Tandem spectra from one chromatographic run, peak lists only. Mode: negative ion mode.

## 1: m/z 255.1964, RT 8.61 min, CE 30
255.2601,2  255.2325,100
255.1971,12  255.1623,1
255.1234,1  255.0898,1

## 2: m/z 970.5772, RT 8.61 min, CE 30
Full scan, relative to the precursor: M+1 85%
617.3708,7  169.5309,7
141.0168,100

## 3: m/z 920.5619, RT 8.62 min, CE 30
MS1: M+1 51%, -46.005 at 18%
190.9583,8  190.4610,9
141.0166,100  140.7686,8

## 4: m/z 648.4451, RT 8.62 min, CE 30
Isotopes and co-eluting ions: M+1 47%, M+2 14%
648.4417,16  282.1687,8
181.0121,16  99.0086,100
83.9367,5

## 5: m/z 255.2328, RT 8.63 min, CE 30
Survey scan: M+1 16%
255.2324,100  72.0066,1

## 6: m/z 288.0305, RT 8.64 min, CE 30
228.9808,4  227.9727,17
203.9729,11  185.9635,6
59.0138,100

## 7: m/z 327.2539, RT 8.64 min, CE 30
327.2564,100  101.8809,18
99.0455,18  87.0086,24
59.0139,55

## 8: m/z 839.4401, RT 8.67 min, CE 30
765.5262,33  764.5257,18
507.3327,5  506.3289,6
488.3180,3  303.2342,5
302.1690,4  301.1660,51
282.2520,39  281.2487,91
280.2381,9  279.2327,20
278.2200,14  277.2172,34
276.2049,39  275.2397,5
275.2015,100  253.2182,6
231.2122,5  224.0709,6
168.0426,9

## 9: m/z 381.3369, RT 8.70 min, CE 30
381.3410,100  151.9875,13
117.8969,11  100.0206,11
83.9063,12  59.0142,14

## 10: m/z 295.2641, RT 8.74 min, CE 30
295.2646,100  182.0075,11

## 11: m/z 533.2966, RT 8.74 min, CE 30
288.3560,49  232.0794,46
185.1223,57  180.2096,54
113.0612,50  112.9862,50
99.0452,54  97.0662,59
59.0138,100

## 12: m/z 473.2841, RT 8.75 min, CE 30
473.2814,100  97.0661,7
87.0086,13  75.0555,7
59.0138,42

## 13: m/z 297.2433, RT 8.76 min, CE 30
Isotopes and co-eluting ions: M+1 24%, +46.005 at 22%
297.2434,100  215.0937,4

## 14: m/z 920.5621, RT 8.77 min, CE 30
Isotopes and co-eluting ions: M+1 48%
693.5861,13  637.3456,11
546.1897,13  194.2500,13
181.0207,11  141.0169,100

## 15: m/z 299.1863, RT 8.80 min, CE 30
299.1888,100  281.2141,30
269.9085,27  113.0613,36
87.0088,78  86.9030,28
81.0346,30  67.8983,31
59.0138,82

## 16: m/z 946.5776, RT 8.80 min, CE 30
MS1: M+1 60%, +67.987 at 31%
705.2697,10  566.6158,10
323.1126,8  251.8215,10
141.0171,100  128.9217,8

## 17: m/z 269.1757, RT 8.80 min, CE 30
269.2493,100  269.2126,100
269.1769,31  269.1415,19

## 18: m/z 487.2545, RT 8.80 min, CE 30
310.3625,34  194.3118,30
87.0091,33  80.3700,29
59.0139,100  53.6788,32

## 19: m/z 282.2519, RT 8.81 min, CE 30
282.2514,100  191.8196,6
125.8312,7  116.0757,6
97.1281,6

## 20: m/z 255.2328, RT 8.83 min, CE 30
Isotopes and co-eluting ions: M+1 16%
255.2325,100  87.0085,1

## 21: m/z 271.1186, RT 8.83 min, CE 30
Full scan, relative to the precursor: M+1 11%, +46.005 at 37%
271.1203,100  241.9082,31
227.1298,31  206.9774,30
206.0084,35  183.7882,28
147.8894,28  87.0088,55
71.0065,33

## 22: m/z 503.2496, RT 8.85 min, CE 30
290.0435,26  162.7195,25
153.4969,28  124.2181,25
122.3515,27  88.8700,29
76.4717,26  59.0139,100
56.3760,27

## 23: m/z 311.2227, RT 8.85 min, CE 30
311.2227,100  262.3152,28
262.0927,22  234.0227,22
223.2057,29

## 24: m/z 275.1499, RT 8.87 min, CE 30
275.1518,100  164.9696,22
99.0451,34  73.0297,27
62.9801,27  59.0140,47

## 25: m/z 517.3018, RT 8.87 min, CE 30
200.1707,35  110.1386,35
99.0457,30  97.0661,45
87.0089,58  59.0138,100

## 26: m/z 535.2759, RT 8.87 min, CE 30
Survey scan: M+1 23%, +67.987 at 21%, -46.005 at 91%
415.5077,60  268.2089,56
166.9762,53  133.0936,47
126.0957,51  97.0657,88
95.0502,48  87.0105,54
59.0138,100

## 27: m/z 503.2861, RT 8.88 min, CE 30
443.2308,21  135.0330,20
117.9724,24  59.0138,100

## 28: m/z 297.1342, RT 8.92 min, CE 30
215.0941,100

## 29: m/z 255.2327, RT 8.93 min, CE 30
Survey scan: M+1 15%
255.2325,100  87.0083,1

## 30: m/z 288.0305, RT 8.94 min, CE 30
228.9804,4  227.9732,14
203.9726,10  185.9635,4
59.0138,100

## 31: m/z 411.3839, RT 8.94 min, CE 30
411.3888,100  59.0142,16

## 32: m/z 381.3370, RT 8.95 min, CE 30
107.4094,91  106.2118,100
82.2438,88

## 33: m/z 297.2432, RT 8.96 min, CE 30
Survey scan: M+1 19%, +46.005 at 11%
297.2808,16  297.2436,100
297.2106,4  297.2028,7

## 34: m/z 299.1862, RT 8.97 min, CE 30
299.1894,100  217.0042,88
124.8486,35  113.0611,32
87.0087,76  59.0139,88

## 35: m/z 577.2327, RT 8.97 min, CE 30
577.2292,26  561.2051,100
493.1378,80  312.2028,16
289.2837,13  286.7515,18
114.8558,15  80.0478,11

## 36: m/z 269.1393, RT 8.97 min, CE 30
94.0950,100

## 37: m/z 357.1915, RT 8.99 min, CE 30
357.1888,59  311.3864,32
306.3101,29  242.1310,27
143.0712,62  113.0609,32
87.0087,77  59.0140,100

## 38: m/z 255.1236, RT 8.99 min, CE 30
255.1243,100  112.8622,47

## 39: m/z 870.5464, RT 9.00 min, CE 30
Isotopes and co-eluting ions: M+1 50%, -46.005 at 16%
441.6917,7  308.2959,7
181.1426,8  161.8161,7
141.0167,100

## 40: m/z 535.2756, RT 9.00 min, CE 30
459.2543,68  411.7769,60
228.1779,57  200.9646,58
144.9333,55  59.0139,100

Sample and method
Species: Caenorhabditis elegans
MS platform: Thermo Orbitrap ID-X Tribrid
Medium: NGM plates with OP50, 51 mM NaCl
Method: negative mode lipidomics, C18
Time: day 1 adult
Genotype: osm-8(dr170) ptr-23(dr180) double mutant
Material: whole worms (day 1 adults)
Sample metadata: sample source: C.Elegans tissue
Study: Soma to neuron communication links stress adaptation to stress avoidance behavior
